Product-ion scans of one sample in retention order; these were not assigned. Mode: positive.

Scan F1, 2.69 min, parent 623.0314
-----
289.9433;73
331.9544;131
351.9592;90
393.9704;246
413.9770;153
415.9734;157
455.9869;225
457.9822;57
475.9935;241
477.9890;392
540.0060;999
541.0094;123
558.0157;370
623.0315;964
-----

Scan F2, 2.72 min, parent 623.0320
-----
289.9428;66
331.9527;118
351.9591;69
393.9705;215
413.9774;137
415.9716;127
455.9870;205
457.9817;46
475.9937;211
477.9897;375
540.0057;999
541.0082;109
558.0161;313
623.0317;945
-----

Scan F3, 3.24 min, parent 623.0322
-----
289.9434;75
331.9538;119
351.9612;98
393.9717;226
413.9778;160
415.9713;131
455.9883;193
457.9840;57
475.9946;218
477.9897;384
540.0067;999
541.0096;111
558.0170;329
623.0333;984
-----

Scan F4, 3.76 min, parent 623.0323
-----
289.9418;66
331.9525;119
351.9598;95
393.9703;227
413.9756;139
415.9724;147
455.9865;174
457.9831;62
475.9930;229
477.9893;365
540.0058;999
541.0088;126
558.0165;344
623.0329;947
-----

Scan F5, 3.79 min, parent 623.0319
-----
289.9432;80
331.9530;114
351.9596;87
393.9706;226
413.9771;164
415.9726;153
455.9874;202
457.9830;68
475.9936;221
477.9892;363
540.0059;999
541.0109;102
558.0167;342
623.0326;904
-----

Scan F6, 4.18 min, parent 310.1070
-----
162.0179;23
177.0763;34
182.0585;70
210.0537;103
210.0879;119
211.0569;26
236.0735;29
238.0873;999
239.0875;233
282.0758;288
283.0762;44
310.1063;451
-----

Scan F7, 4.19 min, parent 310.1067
-----
182.0606;96
210.0540;208
210.0910;109
238.0853;999
239.0918;119
240.0935;22
282.0777;293
283.0792;53
310.1082;308
-----

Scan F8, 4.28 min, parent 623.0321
-----
289.9444;65
290.9284;61
331.9548;138
351.9598;102
393.9710;249
413.9767;149
415.9724;144
455.9877;207
475.9949;239
477.9899;416
540.0061;999
541.0109;122
558.0165;322
623.0306;952
-----

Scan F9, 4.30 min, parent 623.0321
-----
289.9441;74
331.9532;117
351.9581;103
393.9704;226
413.9762;128
415.9718;132
455.9872;206
457.9837;63
475.9925;229
477.9885;392
540.0054;999
541.0075;121
558.0157;351
623.0308;941
-----

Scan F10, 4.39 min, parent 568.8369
-----
120.0819;121
136.0715;103
141.1024;81
167.1223;78
201.1230;80
208.1112;92
213.0862;82
226.1173;176
230.1127;999
231.1096;84
266.1433;124
339.2096;143
468.2513;209
483.7809;78
-----

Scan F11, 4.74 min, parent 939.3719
-----
256.0931;87
258.1044;113
275.1375;94
282.1066;131
380.0826;90
580.1773;90
629.2417;680
630.1860;74
630.2426;281
648.2579;74
727.2162;999
728.2259;395
729.2301;176
939.3666;76
-----

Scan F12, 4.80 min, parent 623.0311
-----
289.9422;66
331.9547;124
351.9600;82
393.9704;227
413.9772;148
415.9719;136
455.9883;218
457.9823;63
475.9935;232
477.9897;380
540.0060;971
541.0076;117
558.0166;332
623.0317;999
-----

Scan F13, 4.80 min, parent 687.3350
-----
141.1008;56
147.0760;57
185.0921;63
212.1068;106
217.0845;250
217.1214;61
229.1544;999
230.1602;215
310.1080;53
343.2076;49
440.1592;70
440.2534;102
516.2086;57
647.3004;50
-----

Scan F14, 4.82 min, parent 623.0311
-----
289.9410;73
331.9535;98
351.9612;75
393.9709;223
413.9762;148
415.9722;125
455.9870;199
457.9802;58
475.9922;220
477.9884;375
540.0045;932
541.0068;119
558.0154;357
623.0314;999
-----

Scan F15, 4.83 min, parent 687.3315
-----
183.1479;58
189.0852;64
212.1014;234
217.0818;237
229.1537;999
230.1565;187
288.1206;80
309.1496;64
343.1975;61
440.2498;197
441.2446;54
534.2197;121
619.2812;69
647.3088;53
-----

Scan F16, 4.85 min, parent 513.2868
-----
126.0568;116
171.1494;327
199.1040;241
199.1436;106
242.1468;144
245.1162;999
246.1189;99
341.2020;111
342.1855;164
358.2136;132
425.2225;101
427.2580;160
455.2641;146
472.2904;175
-----

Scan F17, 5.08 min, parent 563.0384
-----
156.0124;112
171.1491;27
204.0459;42
217.1322;46
271.0337;75
279.0884;70
282.1054;46
293.0132;999
294.0186;119
295.0103;26
296.0097;30
301.0784;31
344.1718;37
363.0107;49
-----

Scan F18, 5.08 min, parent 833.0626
-----
279.0891;32
293.0124;999
294.0150;160
295.0059;120
334.0366;31
-----

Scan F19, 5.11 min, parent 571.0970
-----
226.0259;40
279.0920;21
293.0138;169
294.0159;25
301.0726;999
302.0751;172
303.0700;39
-----

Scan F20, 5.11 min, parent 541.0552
-----
108.0447;142
109.0455;45
120.0789;28
136.0813;28
156.0110;999
157.0156;96
195.0448;26
261.1048;24
263.1240;29
271.0303;514
272.0290;59
273.0302;38
295.1537;24
312.1262;24
-----

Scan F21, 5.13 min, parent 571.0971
-----
147.0755;32
156.0159;27
186.1225;55
201.1187;43
215.1331;34
243.1406;23
279.0952;26
284.1203;41
285.1287;25
293.0135;125
301.0734;999
302.0745;160
303.0739;34
371.0710;25
-----

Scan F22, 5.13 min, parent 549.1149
-----
124.0852;89
125.0886;28
156.0114;112
186.0316;26
204.0443;308
205.0432;30
213.1115;28
279.0909;999
280.0911;155
281.0893;50
-----

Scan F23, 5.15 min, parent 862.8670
-----
167.0344;95
204.0816;93
256.0790;85
274.0930;999
275.0969;231
279.0925;109
292.1072;510
293.1110;149
301.0645;115
569.2983;111
587.3030;110
658.3334;134
777.4060;245
778.4173;143
-----

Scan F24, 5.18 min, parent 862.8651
-----
167.0355;83
186.0734;85
204.0918;152
256.0823;131
274.0936;999
275.0977;173
292.1015;699
470.2241;117
587.3044;175
640.3228;83
657.2361;106
658.3270;92
777.3986;360
778.3922;96
-----

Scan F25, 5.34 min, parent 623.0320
-----
289.9417;62
331.9533;129
351.9597;88
393.9704;207
413.9773;165
415.9718;127
455.9861;215
457.9833;61
475.9937;225
477.9888;391
540.0052;999
541.0078;128
558.0159;327
623.0312;907
-----

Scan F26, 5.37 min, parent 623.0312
-----
289.9444;82
331.9535;109
351.9611;100
393.9706;220
413.9771;140
415.9735;142
455.9874;205
457.9830;70
475.9937;234
477.9897;379
540.0067;999
541.0092;109
558.0173;364
623.0331;956
-----

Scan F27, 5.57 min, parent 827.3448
-----
121.0258;88
204.0889;136
214.0751;96
216.0510;83
233.1185;75
256.0839;118
274.0906;999
275.0889;83
276.0927;92
285.0197;133
292.1040;291
587.3066;76
706.3633;262
707.3584;109
-----

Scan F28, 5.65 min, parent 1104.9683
-----
167.0305;97
186.0790;82
204.0881;260
205.0847;93
274.0909;999
292.1018;507
366.1376;108
391.1519;84
439.1497;77
495.1871;120
496.1749;74
530.2907;109
657.2241;109
1097.6604;80
-----

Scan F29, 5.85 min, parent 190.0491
-----
103.0526;21
104.0466;23
107.0129;20
116.0475;136
119.9707;28
132.9556;21
144.0438;77
162.0551;999
163.0578;118
164.1199;20
178.1222;23
190.0454;29
-----

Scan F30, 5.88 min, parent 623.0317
-----
289.9442;51
331.9535;128
351.9613;79
393.9702;214
413.9762;138
415.9724;156
455.9879;171
457.9824;53
475.9940;220
477.9896;397
540.0052;999
541.0089;109
558.0170;321
623.0320;941
-----

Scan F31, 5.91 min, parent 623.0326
-----
289.9441;66
331.9530;110
351.9597;83
393.9706;209
413.9778;128
415.9713;139
455.9871;189
457.9836;68
475.9930;240
477.9901;413
540.0065;999
541.0106;108
558.0168;337
623.0314;955
-----

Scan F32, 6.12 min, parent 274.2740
-----
102.0897;23
106.0850;42
147.0342;11
156.0813;18
159.0925;31
184.0742;83
185.0805;15
188.0713;16
202.0831;42
212.2364;24
230.2495;45
256.2621;201
257.2642;39
274.2729;999
-----

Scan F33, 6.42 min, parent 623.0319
-----
289.9435;74
331.9534;97
351.9594;77
393.9709;178
413.9761;135
415.9730;148
455.9873;207
457.9828;65
475.9955;234
477.9902;376
540.0063;965
541.0115;113
558.0172;298
623.0313;999
-----

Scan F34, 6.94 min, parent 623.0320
-----
289.9451;74
331.9545;144
351.9606;83
353.9558;65
393.9714;256
413.9771;130
415.9727;122
455.9877;200
475.9946;222
477.9898;396
540.0063;999
541.0090;130
558.0166;365
623.0312;897
-----

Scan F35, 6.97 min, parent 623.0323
-----
289.9434;68
331.9533;113
351.9604;96
393.9712;230
413.9775;163
415.9722;152
455.9877;208
457.9854;69
475.9922;261
477.9886;418
540.0062;999
541.0096;125
558.0168;355
623.0322;893
-----

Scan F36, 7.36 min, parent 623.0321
-----
322.1048;999
323.1080;191
324.1113;27
393.9711;31
413.9766;23
415.9731;22
455.9881;38
475.9948;38
477.9897;68
540.0054;165
541.0088;22
558.0168;49
623.0325;185
-----

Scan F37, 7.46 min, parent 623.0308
-----
289.9421;81
331.9537;90
351.9606;93
393.9702;215
413.9752;163
415.9706;122
455.9869;196
457.9829;54
475.9935;241
477.9885;373
540.0059;999
541.0081;98
558.0164;337
623.0313;909
-----

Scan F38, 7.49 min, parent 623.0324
-----
289.9440;82
331.9542;141
351.9597;98
393.9707;246
413.9754;149
415.9726;153
455.9875;193
457.9847;67
475.9943;244
477.9881;439
540.0055;999
541.0090;117
558.0164;370
623.0319;923
-----

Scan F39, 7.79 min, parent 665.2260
-----
336.1206;272
337.1252;64
352.0944;999
353.0978;169
354.0956;134
-----

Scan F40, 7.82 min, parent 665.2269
-----
230.1435;39
234.1670;28
242.1173;30
245.1171;34
287.1076;28
336.1179;902
337.1266;143
349.3461;36
352.0926;999
353.0989;261
354.0937;136
355.1144;35
371.1638;28
468.2156;31
-----

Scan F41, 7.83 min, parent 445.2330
-----
137.1079;56
203.1325;76
245.0680;55
268.0965;999
269.0975;205
286.1072;346
287.1147;93
315.1604;91
336.1187;101
360.0884;57
-----

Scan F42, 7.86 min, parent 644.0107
-----
174.9714;60
227.1344;41
268.0960;609
269.0989;141
286.1083;353
287.1097;75
314.1392;150
315.1367;64
333.2123;65
334.0899;42
336.1211;999
337.1267;78
369.1461;43
644.0078;43
-----

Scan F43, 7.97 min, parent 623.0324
-----
289.9429;61
331.9537;135
351.9594;87
393.9701;216
413.9776;138
415.9740;132
455.9869;177
457.9820;72
475.9943;207
477.9890;364
540.0063;999
541.0089;121
558.0173;333
623.0325;944
-----

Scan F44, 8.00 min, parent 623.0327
-----
331.9551;126
351.9599;78
393.9707;208
413.9771;161
415.9719;144
455.9869;167
457.9837;60
475.9935;222
477.9896;373
478.9897;56
540.0069;999
541.0110;118
558.0168;330
623.0320;850
-----

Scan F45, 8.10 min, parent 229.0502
-----
95.0815;279
102.0932;351
107.0591;358
109.0987;275
124.0853;999
148.0896;959
149.0880;420
151.0387;546
182.1614;297
183.0887;601
185.0641;275
189.1147;601
227.0837;311
-----

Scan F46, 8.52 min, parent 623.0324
-----
289.9434;74
331.9539;109
351.9587;94
393.9703;229
413.9776;129
415.9721;139
455.9873;201
457.9824;80
475.9927;217
477.9908;370
540.0068;999
541.0067;113
558.0172;297
623.0328;822
-----

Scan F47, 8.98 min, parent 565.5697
-----
109.1003;55
117.9939;45
226.1181;65
249.0566;45
277.1009;53
281.2974;173
282.2809;999
283.2851;92
299.3068;184
309.3298;99
310.3112;899
311.3100;217
323.1536;47
327.3391;148
-----

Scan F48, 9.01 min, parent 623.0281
-----
289.9437;64
331.9548;119
351.9612;96
393.9716;200
413.9790;167
415.9752;126
455.9894;210
457.9868;69
475.9937;244
477.9906;374
540.0069;999
541.0099;134
558.0220;285
623.0325;833
-----

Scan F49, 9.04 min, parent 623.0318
-----
269.9373;58
289.9430;74
331.9538;136
351.9592;98
393.9698;237
413.9753;150
415.9722;166
455.9882;191
475.9938;275
477.9899;397
540.0068;999
541.0117;108
558.0159;351
623.0329;966
-----

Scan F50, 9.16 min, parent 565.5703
-----
141.0320;45
176.0628;47
242.0960;40
258.1918;39
280.0259;40
281.2958;126
282.2789;789
283.2819;260
299.3092;189
309.3326;118
310.3115;999
311.3111;261
327.3389;209
328.3376;51
-----

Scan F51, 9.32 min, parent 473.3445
-----
115.0731;46
163.1611;51
174.9816;65
203.0432;57
204.0587;44
279.1371;47
306.0960;53
318.2861;44
336.2687;59
357.1778;45
387.1823;53
427.2226;45
432.2056;45
473.3402;999
-----

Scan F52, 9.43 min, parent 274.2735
-----
106.0834;75
157.0957;55
160.0881;87
166.0805;78
187.1339;57
205.1377;67
227.1430;68
235.1207;60
254.2872;58
256.2622;216
262.1505;67
274.2753;999
-----

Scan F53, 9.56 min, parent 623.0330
-----
289.9423;68
331.9538;138
351.9592;109
393.9712;237
413.9780;152
415.9731;165
455.9872;229
457.9844;73
475.9936;272
477.9900;395
540.0062;999
541.0066;98
558.0176;379
623.0318;958
-----

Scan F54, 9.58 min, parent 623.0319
-----
289.9430;60
331.9529;109
351.9606;92
393.9711;234
413.9768;130
415.9722;125
455.9886;186
457.9843;64
475.9939;215
477.9906;351
540.0076;999
541.0074;118
558.0167;317
623.0329;966
-----

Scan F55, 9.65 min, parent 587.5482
-----
167.1041;54
175.0483;61
207.1022;51
231.0458;51
308.0866;59
393.9636;76
395.2514;49
414.0042;84
475.9915;90
545.2835;54
558.0121;474
569.2555;54
585.0639;50
587.5502;999
-----

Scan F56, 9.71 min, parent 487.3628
-----
138.0536;42
162.0528;40
171.0513;45
214.9817;61
216.1186;40
227.0268;40
229.1082;45
232.9916;81
333.1141;45
340.1672;40
390.1405;39
444.3468;99
449.3139;44
487.3599;999
-----

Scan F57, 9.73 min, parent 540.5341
-----
103.0926;57
256.2637;999
257.2688;131
274.2736;109
281.2971;68
282.2796;481
283.2642;245
284.2925;390
285.3014;67
299.3062;109
311.2972;748
312.2985;181
313.2986;52
540.5359;575
-----

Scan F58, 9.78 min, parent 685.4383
-----
121.0367;34
158.9852;45
171.0882;31
174.9697;34
187.0761;38
189.0185;38
213.0522;36
218.1365;33
298.0387;33
310.3162;31
497.2746;47
685.4389;999
-----

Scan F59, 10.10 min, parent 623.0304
-----
289.9435;72
331.9537;142
351.9601;92
393.9681;210
413.9763;167
415.9715;160
455.9869;175
457.9824;67
475.9922;225
477.9881;396
540.0045;999
541.0077;126
558.0151;350
623.0300;968
-----

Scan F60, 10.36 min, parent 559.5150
-----
177.1566;57
234.9838;55
266.2731;48
301.0496;77
308.2925;50
355.0561;48
442.3382;47
517.2742;72
559.5186;999
-----

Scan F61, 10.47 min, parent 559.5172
-----
123.1151;26
179.0780;20
231.1747;19
303.0782;22
370.0891;23
559.5187;999
-----

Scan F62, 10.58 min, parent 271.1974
-----
98.0576;100
140.1086;109
141.0916;49
167.1209;159
168.1006;398
169.0886;54
169.1072;66
189.1147;63
207.1500;220
224.1289;88
225.1604;999
226.1455;317
230.1395;72
254.2473;64
-----

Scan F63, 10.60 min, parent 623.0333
-----
289.9449;62
331.9545;127
351.9581;70
393.9701;198
413.9735;133
415.9720;137
455.9870;181
457.9805;69
475.9917;217
477.9878;363
540.0049;999
541.0088;137
558.0164;323
623.0320;949
-----

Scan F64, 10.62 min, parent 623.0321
-----
289.9456;62
331.9518;98
351.9610;79
393.9721;251
413.9774;131
415.9734;145
455.9876;133
457.9850;46
475.9945;167
477.9897;317
540.0054;942
541.0072;82
558.0169;288
623.0310;999
-----

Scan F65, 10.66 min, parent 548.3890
-----
119.0880;118
120.0919;57
155.1028;52
163.0743;51
177.9878;53
180.0282;55
182.0867;59
213.1610;55
282.2803;79
284.1093;426
289.0499;52
298.3513;53
545.4105;52
548.3889;999
-----

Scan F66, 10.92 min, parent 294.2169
-----
125.0706;370
134.0990;151
135.0991;79
137.0719;166
162.0909;231
193.1353;131
221.1674;372
222.1680;91
237.1228;139
247.1449;371
249.1600;999
251.1425;106
292.1956;94
294.2178;443
-----

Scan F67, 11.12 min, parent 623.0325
-----
269.9402;80
331.9526;118
351.9613;94
393.9685;220
413.9807;94
415.9711;139
455.9880;175
457.9835;92
475.9930;221
477.9903;397
540.0051;999
541.0093;109
558.0150;372
623.0325;936
-----

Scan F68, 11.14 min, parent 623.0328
-----
287.9448;74
289.9416;88
331.9550;99
351.9636;95
393.9698;278
413.9800;110
415.9732;165
455.9883;196
475.9949;174
477.9882;397
540.0073;829
541.0090;124
558.0170;271
623.0320;999
-----

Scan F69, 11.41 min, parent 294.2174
-----
125.0695;256
137.0686;133
162.0943;109
191.1173;113
193.1315;166
221.1643;257
235.0831;61
247.1428;352
248.1426;82
249.1604;999
250.1641;83
254.1421;64
292.2010;68
294.2155;371
-----

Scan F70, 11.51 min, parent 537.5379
-----
134.9772;52
156.0309;50
175.0099;48
176.0599;57
192.1071;65
253.2527;48
281.2862;129
282.2805;999
283.2874;145
292.2126;50
299.3086;166
535.2524;55
-----

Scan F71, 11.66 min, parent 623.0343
-----
274.9321;89
289.9443;92
393.9662;136
413.9788;204
415.9634;141
455.9857;239
457.9773;156
475.9940;315
477.9898;412
540.0045;974
541.0126;184
558.0186;302
621.4058;109
623.0328;999
-----

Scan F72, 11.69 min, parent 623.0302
-----
289.9432;80
331.9547;216
393.9708;283
413.9829;156
415.9751;200
455.9892;139
475.9946;171
477.9914;389
478.9914;70
540.0066;880
541.0092;90
558.0134;219
559.0128;76
623.0327;999
-----

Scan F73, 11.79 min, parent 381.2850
-----
137.1308;90
178.0879;193
206.1260;116
225.1610;114
234.1156;461
236.1250;92
263.1356;92
263.1772;89
279.1686;242
291.1675;546
292.1702;210
295.2019;107
336.2267;544
381.2839;999
-----

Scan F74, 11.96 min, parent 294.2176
-----
125.0707;319
134.0981;243
137.0718;261
162.0916;92
164.1034;136
165.1136;106
193.1357;165
221.1644;390
222.1666;164
237.1185;91
247.1408;366
249.1578;999
250.1638;177
294.2162;648
-----

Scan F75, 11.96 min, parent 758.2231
-----
149.0433;133
167.0553;393
225.0419;353
239.0956;443
281.0533;150
285.0125;156
299.0613;999
300.0639;376
344.9798;172
355.0726;182
359.0270;650
415.0348;165
429.0854;237
503.1140;166
-----

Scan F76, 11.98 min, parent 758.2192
-----
167.0544;468
225.0423;420
239.0951;463
281.0505;150
299.0622;999
300.0656;270
301.0600;148
355.0688;189
359.0285;712
360.0298;140
415.0388;243
416.0392;188
429.0894;298
503.1019;142
-----

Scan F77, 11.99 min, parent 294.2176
-----
125.0694;151
134.0938;93
137.0739;256
162.0934;220
172.0894;72
219.1143;170
221.1646;296
222.1664;100
237.1125;82
247.1457;224
249.1577;999
250.1642;121
292.1974;147
294.2191;418
-----

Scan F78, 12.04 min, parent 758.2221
-----
167.0551;518
225.0410;252
239.0934;465
281.0512;110
299.0607;999
300.0615;297
301.0594;150
344.9760;111
355.0682;280
359.0265;679
360.0273;208
361.0269;116
415.0368;284
429.0872;171
-----

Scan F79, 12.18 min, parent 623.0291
-----
287.9481;79
289.9479;110
291.9424;96
329.9555;78
351.9632;121
393.9774;115
413.9840;136
456.0026;171
475.9947;96
477.9931;457
494.0069;82
540.0119;678
558.0126;283
623.0349;999
-----

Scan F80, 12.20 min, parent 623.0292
-----
125.9904;187
176.0668;141
331.9554;134
349.9661;122
351.9580;138
393.9695;243
415.9586;137
455.9902;156
476.0009;192
477.9924;420
540.0029;999
541.0054;133
558.0182;296
623.0345;857
-----

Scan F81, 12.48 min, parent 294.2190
-----
109.0413;95
125.0675;121
134.0972;80
136.1107;167
137.0695;168
162.0898;216
193.1339;93
221.1691;320
222.1648;90
237.1190;108
247.1438;265
248.1437;126
249.1596;999
250.1637;125
-----

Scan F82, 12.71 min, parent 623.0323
-----
207.9492;149
331.9457;157
351.9596;204
394.9516;148
413.9793;206
415.9769;292
475.9949;190
477.9842;496
539.9998;999
541.0071;190
558.0192;516
621.3056;185
621.4633;151
623.0322;894
-----

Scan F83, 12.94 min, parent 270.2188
-----
98.0616;71
126.0927;171
140.1043;123
167.1171;140
168.1012;440
169.0837;135
190.1006;60
207.1496;179
212.1274;67
224.1307;117
225.1591;999
226.1452;430
227.1487;139
230.1385;114
-----

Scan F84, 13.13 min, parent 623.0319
-----
289.9419;77
331.9533;146
351.9595;118
393.9716;248
413.9759;181
415.9730;146
455.9857;208
457.9837;81
475.9942;230
477.9906;374
540.0062;999
541.0092;109
558.0159;358
623.0320;924
-----

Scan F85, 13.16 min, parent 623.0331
-----
289.9449;62
331.9523;93
351.9615;69
393.9718;184
413.9776;107
415.9728;148
455.9875;186
475.9947;186
477.9902;369
540.0085;968
541.0090;123
558.0174;301
559.0178;49
623.0323;999
-----

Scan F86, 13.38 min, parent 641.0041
-----
155.0809;275
185.0878;181
227.1016;239
238.0960;241
244.1425;393
269.9614;199
428.2743;186
469.7451;191
470.0811;194
478.2168;199
493.7498;212
602.0219;999
603.0090;239
622.0286;241
-----

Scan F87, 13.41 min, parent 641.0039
-----
120.0635;179
147.0796;177
158.9836;172
209.0734;182
244.1253;219
244.1660;179
357.1485;175
459.8445;165
492.8639;175
501.8147;175
602.0251;999
602.2807;193
622.0350;524
641.0110;291
-----

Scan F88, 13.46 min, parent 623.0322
-----
289.9438;56
331.9537;111
351.9604;91
393.9713;225
413.9777;130
415.9740;140
455.9884;214
457.9860;59
475.9936;224
477.9902;379
540.0062;999
541.0090;109
558.0162;336
623.0316;903
-----

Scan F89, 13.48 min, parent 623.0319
-----
289.9435;73
331.9560;113
351.9605;84
393.9709;217
413.9778;155
415.9734;140
455.9889;188
457.9825;62
475.9943;232
477.9896;364
540.0072;999
541.0099;99
558.0164;316
623.0312;899
-----

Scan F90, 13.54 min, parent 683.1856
-----
147.0777;96
230.1064;90
244.1270;80
258.1018;79
310.0952;119
395.1462;72
421.1407;74
540.0177;202
541.0294;66
549.1965;99
558.0157;76
558.0543;67
622.0343;999
623.0377;167
-----

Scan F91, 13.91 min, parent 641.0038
-----
112.0533;182
177.0529;200
197.1253;216
245.9825;213
249.0473;185
289.0079;193
348.0303;187
440.9834;213
445.9250;200
458.3999;195
558.2405;190
582.0010;249
602.0175;999
622.0406;200
-----

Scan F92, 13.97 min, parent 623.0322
-----
289.9433;59
331.9549;129
351.9591;84
353.9553;55
393.9717;218
413.9762;154
415.9727;133
455.9875;189
475.9939;228
477.9895;390
540.0067;999
541.0088;122
558.0164;315
623.0320;969
-----

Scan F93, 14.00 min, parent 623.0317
-----
289.9430;70
331.9538;109
351.9602;100
393.9708;212
413.9772;170
415.9733;159
455.9867;197
457.9839;60
475.9940;256
477.9902;383
540.0060;999
541.0095;133
558.0175;331
623.0314;950
-----

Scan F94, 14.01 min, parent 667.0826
-----
152.0570;119
166.0516;54
362.0466;72
363.8940;58
414.1235;57
449.9881;60
483.0146;57
540.0192;89
602.0309;90
622.0266;999
623.0350;185
623.1615;61
644.4240;69
665.1156;57
-----

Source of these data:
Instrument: maXis
Preparation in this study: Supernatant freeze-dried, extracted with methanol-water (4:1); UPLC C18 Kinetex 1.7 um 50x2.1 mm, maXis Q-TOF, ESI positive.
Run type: standard
Extract: methanol (100%)
Dataset: C.acnes and S.aureus BHI coculture
Repository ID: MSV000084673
